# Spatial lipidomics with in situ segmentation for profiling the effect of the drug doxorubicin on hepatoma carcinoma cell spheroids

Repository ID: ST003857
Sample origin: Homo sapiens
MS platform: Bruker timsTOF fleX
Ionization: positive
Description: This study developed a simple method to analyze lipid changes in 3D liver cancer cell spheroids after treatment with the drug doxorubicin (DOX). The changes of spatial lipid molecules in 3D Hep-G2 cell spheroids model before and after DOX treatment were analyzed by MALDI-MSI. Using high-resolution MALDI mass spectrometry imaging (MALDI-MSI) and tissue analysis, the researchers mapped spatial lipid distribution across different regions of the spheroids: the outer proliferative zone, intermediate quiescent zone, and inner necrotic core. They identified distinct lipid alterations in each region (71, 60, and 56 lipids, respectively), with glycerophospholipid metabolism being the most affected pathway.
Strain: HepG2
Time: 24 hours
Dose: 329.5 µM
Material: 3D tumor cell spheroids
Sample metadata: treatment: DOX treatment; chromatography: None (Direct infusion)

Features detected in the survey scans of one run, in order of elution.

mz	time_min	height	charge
457.014	15.49	6.7e3	-
273.036	15.49	1.2e4	1
782.557	15.50	1.3e4	1
754.526	15.50	6.6e3	1
786.591	15.53	8.0e3	1
758.560	15.53	5.9e3	1
184.070	15.53	2.0e4	1
273.035	15.53	1.2e4	1
273.036	15.56	1.3e4	1
527.152	15.56	4.8e3	1
395.111	15.56	5.0e3	-
732.544	15.59	1.2e4	1
786.591	15.59	1.1e4	1
758.560	15.59	8.9e3	1
361.967	15.59	4.2e3	1
395.111	15.59	5.8e3	1
754.526	15.59	4.7e3	-
760.575	15.61	1.7e4	1
788.603	15.61	3.9e3	1
184.070	15.63	2.1e4	-
273.036	15.63	9.2e3	1
782.557	15.63	7.7e3	1
758.560	15.63	4.9e3	-
395.111	15.63	4.1e3	-
273.036	15.64	8.3e3	1
395.111	15.64	6.0e3	-
754.526	15.64	5.5e3	1
808.573	15.64	5.3e3	1
760.575	15.64	1.3e4	1
732.545	15.64	1.0e4	1
786.591	15.64	9.8e3	1
184.070	15.65	2.2e4	1
273.036	15.65	1.1e4	1
758.560	15.65	6.3e3	1
273.036	15.68	1.3e4	1
760.575	15.68	8.0e3	-
361.967	15.68	5.3e3	1
395.111	15.68	7.4e3	1
527.151	15.68	6.0e3	1
273.036	15.71	2.0e4	1
732.544	15.71	1.1e4	1
758.560	15.71	7.5e3	1
787.594	15.71	4.5e3	-
808.573	15.71	4.1e3	-
754.526	15.71	5.2e3	-
760.575	15.73	1.8e4	1
732.545	15.73	1.2e4	1
273.036	15.73	1.2e4	1
786.591	15.73	9.9e3	1
758.560	15.73	6.6e3	1
706.529	15.73	4.3e3	1
788.604	15.73	4.2e3	1
782.557	15.74	1.0e4	1
395.111	15.74	4.6e3	-
273.036	15.75	1.0e4	1
706.529	15.75	4.5e3	1
808.573	15.76	8.1e3	1
754.526	15.76	7.1e3	1
780.542	15.76	5.1e3	1
732.545	15.76	1.3e4	1
786.591	15.76	1.2e4	1
758.560	15.76	7.5e3	-
273.036	15.76	1.2e4	-
395.111	15.77	4.8e3	1
361.967	15.77	4.8e3	1
759.563	15.77	4.6e3	-
273.035	15.77	2.2e4	1
457.014	15.77	5.5e3	-
273.036	15.80	1.1e4	1
527.152	15.80	4.9e3	1
395.111	15.82	5.8e3	1
361.968	15.82	4.6e3	1
273.036	15.85	7.9e3	-
782.557	15.85	9.9e3	1
732.544	15.87	1.0e4	-
754.526	15.87	5.3e3	1
760.575	15.87	1.5e4	1
786.591	15.87	1.1e4	1
808.573	15.87	6.3e3	1
273.036	15.88	1.4e4	1
733.548	15.88	4.7e3	-
395.111	15.88	5.1e3	1
758.560	15.88	7.1e3	1
273.036	15.91	1.8e4	1
395.111	15.91	7.3e3	1
361.967	15.91	5.5e3	1
527.152	15.91	5.2e3	1
239.103	15.91	4.2e3	1
758.560	15.94	6.1e3	-
273.035	15.94	1.6e4	1
732.544	15.94	9.0e3	-
395.111	15.96	5.5e3	1
754.526	15.96	4.9e3	1
783.561	15.96	4.1e3	-
382.821	15.96	8.2e3	-
761.579	15.96	6.2e3	1
496.716	15.96	5.9e3	-
381.813	15.96	5.3e3	-
733.548	15.96	4.7e3	1
273.036	15.97	1.5e4	1
361.968	15.97	4.8e3	1
760.576	15.97	1.4e4	-
782.557	15.97	8.6e3	-
808.573	15.97	5.5e3	-
457.014	15.99	1.1e4	-
273.036	15.99	9.8e3	1
786.591	16.00	8.7e3	1
239.102	16.03	4.2e3	-
273.036	16.03	1.8e4	1
395.111	16.03	6.4e3	1
527.152	16.03	5.2e3	1
361.967	16.03	5.0e3	1
273.036	16.05	1.1e4	-
273.036	16.08	1.1e4	1
760.575	16.08	1.5e4	1
732.545	16.08	1.1e4	1
786.591	16.08	8.7e3	1
758.560	16.08	5.8e3	1
782.557	16.08	9.1e3	1
754.527	16.08	4.6e3	1
395.111	16.10	5.0e3	-
808.573	16.11	5.7e3	-
395.111	16.13	1.1e4	1
261.084	16.13	4.9e3	1
527.152	16.13	7.7e3	1
203.049	16.13	5.2e3	1
501.115	16.13	4.6e3	1
283.066	16.13	4.1e3	-
273.035	16.18	1.3e4	1
782.557	16.19	7.7e3	1
754.526	16.19	4.8e3	1
760.575	16.19	1.5e4	1
733.548	16.19	4.6e3	1
496.716	16.20	1.2e4	-
382.821	16.20	9.3e3	-
381.813	16.20	5.5e3	-
395.111	16.21	6.5e3	1
273.036	16.21	1.6e4	1
184.070	16.21	1.8e4	-
786.591	16.21	1.0e4	1
732.544	16.21	9.8e3	-
758.560	16.21	6.9e3	1
808.573	16.21	5.5e3	1
395.111	16.23	1.1e4	1
527.152	16.23	6.8e3	1
203.050	16.23	5.7e3	1
283.066	16.23	4.0e3	1
381.075	16.23	4.0e3	1
501.115	16.24	4.6e3	1
261.084	16.24	4.8e3	-
273.036	16.27	9.9e3	-
808.573	16.28	5.3e3	1
754.526	16.28	3.9e3	1
760.575	16.28	1.2e4	1
786.591	16.28	8.8e3	1
758.560	16.28	6.2e3	1
184.070	16.28	2.0e4	1
732.544	16.28	8.0e3	1
457.014	16.28	6.9e3	-
273.036	16.28	1.2e4	1
782.557	16.29	8.3e3	-
273.036	16.31	1.7e4	1
184.070	16.34	6.4e3	-
395.111	16.34	9.4e3	1
527.152	16.34	6.7e3	1
203.049	16.34	4.3e3	-
273.036	16.36	9.6e3	-
760.575	16.38	1.3e4	1
273.036	16.38	1.1e4	1
732.544	16.38	8.8e3	1
786.591	16.38	8.3e3	1
808.573	16.38	5.4e3	-
758.560	16.38	5.4e3	1
782.557	16.39	9.1e3	1
754.526	16.40	4.8e3	-
457.014	16.40	1.0e4	-
273.036	16.41	1.2e4	1
184.070	16.41	2.2e4	-
760.575	16.41	1.3e4	1
732.545	16.41	9.3e3	1
395.111	16.41	6.2e3	1
808.573	16.41	6.0e3	1
786.591	16.41	9.9e3	1
758.560	16.41	6.1e3	1
395.111	16.44	8.9e3	1
527.152	16.44	6.7e3	1
203.049	16.44	4.1e3	1
273.036	16.45	1.2e4	1
758.560	16.47	5.1e3	-
395.111	16.47	5.5e3	-
273.036	16.48	1.1e4	1
760.576	16.49	9.8e3	1
782.558	16.49	5.8e3	1
184.070	16.51	1.6e4	-
395.111	16.51	6.8e3	1
273.036	16.51	1.7e4	1
732.545	16.51	7.5e3	1
786.591	16.51	7.1e3	-
395.111	16.52	7.5e3	-
527.152	16.53	5.3e3	-
758.561	16.54	5.0e3	1
273.036	16.55	1.1e4	1
361.967	16.55	4.1e3	1
732.545	16.56	8.3e3	-
786.591	16.56	7.0e3	-
760.576	16.58	1.5e4	1
273.036	16.58	1.2e4	1
782.558	16.58	8.0e3	-
758.560	16.58	5.2e3	-
808.573	16.58	5.1e3	1
732.545	16.59	8.7e3	1
786.591	16.59	7.3e3	-
395.111	16.59	6.6e3	-
754.527	16.59	4.8e3	1
395.111	16.61	5.7e3	1
527.152	16.61	4.3e3	1
273.036	16.63	1.7e4	1
535.091	16.66	5.7e3	-
273.036	16.66	1.1e4	1
760.575	16.67	1.2e4	1
732.545	16.67	7.9e3	1
786.591	16.67	6.4e3	1
758.560	16.67	4.4e3	1
782.558	16.67	6.5e3	-
184.070	16.68	1.4e4	1
808.573	16.69	4.1e3	1
395.111	16.70	7.0e3	1
527.152	16.70	4.8e3	1
273.036	16.72	1.0e4	1
760.575	16.75	1.3e4	1
732.545	16.75	8.7e3	1
782.558	16.75	8.1e3	1
786.591	16.75	6.9e3	1
754.527	16.75	4.6e3	1
808.573	16.75	4.6e3	1
184.070	16.76	1.7e4	1
758.560	16.76	4.8e3	1
395.111	16.78	8.0e3	1
527.152	16.78	6.0e3	1
203.049	16.78	4.2e3	-
501.115	16.78	4.1e3	1
184.070	16.80	1.2e4	-
732.545	16.80	6.4e3	-
786.591	16.80	5.8e3	1
758.560	16.80	4.2e3	1
273.036	16.83	1.0e4	-
782.558	16.84	4.9e3	-
184.070	16.85	1.4e4	-
760.575	16.85	9.1e3	-
732.545	16.85	7.1e3	1
786.591	16.85	6.6e3	-
273.036	16.85	8.1e3	1
758.560	16.85	5.2e3	-
395.111	16.86	6.0e3	-
527.151	16.87	4.0e3	-
273.036	16.87	1.1e4	1
184.070	16.90	1.4e4	1
273.036	16.90	9.8e3	1
786.591	16.90	5.1e3	1
782.557	16.92	6.0e3	1
732.544	16.92	7.5e3	1
758.560	16.92	5.2e3	-
760.575	16.92	1.0e4	1
786.591	16.92	7.1e3	1
273.036	16.94	1.6e4	1
361.967	16.94	4.9e3	1
527.152	16.94	4.4e3	1
273.036	17.01	1.1e4	1
273.036	17.03	1.1e4	1
760.575	17.03	9.9e3	1
732.544	17.03	6.6e3	1
786.591	17.03	5.6e3	1
782.558	17.03	5.2e3	1
758.560	17.03	4.4e3	-
184.070	17.03	1.2e4	1
273.036	17.07	1.4e4	1
184.070	17.07	1.4e4	-
758.560	17.08	5.2e3	-
760.575	17.09	1.2e4	1
732.545	17.09	8.9e3	1
786.591	17.09	7.0e3	1
395.111	17.11	6.9e3	-
273.036	17.12	1.7e4	1
732.544	17.12	6.4e3	-
786.591	17.12	5.0e3	1
758.560	17.12	4.1e3	1
527.152	17.13	5.1e3	-
184.070	17.15	1.4e4	-
273.036	17.15	1.2e4	1
760.575	17.15	8.0e3	1
395.111	17.18	6.4e3	1
527.152	17.18	5.4e3	1
273.035	17.20	1.6e4	1
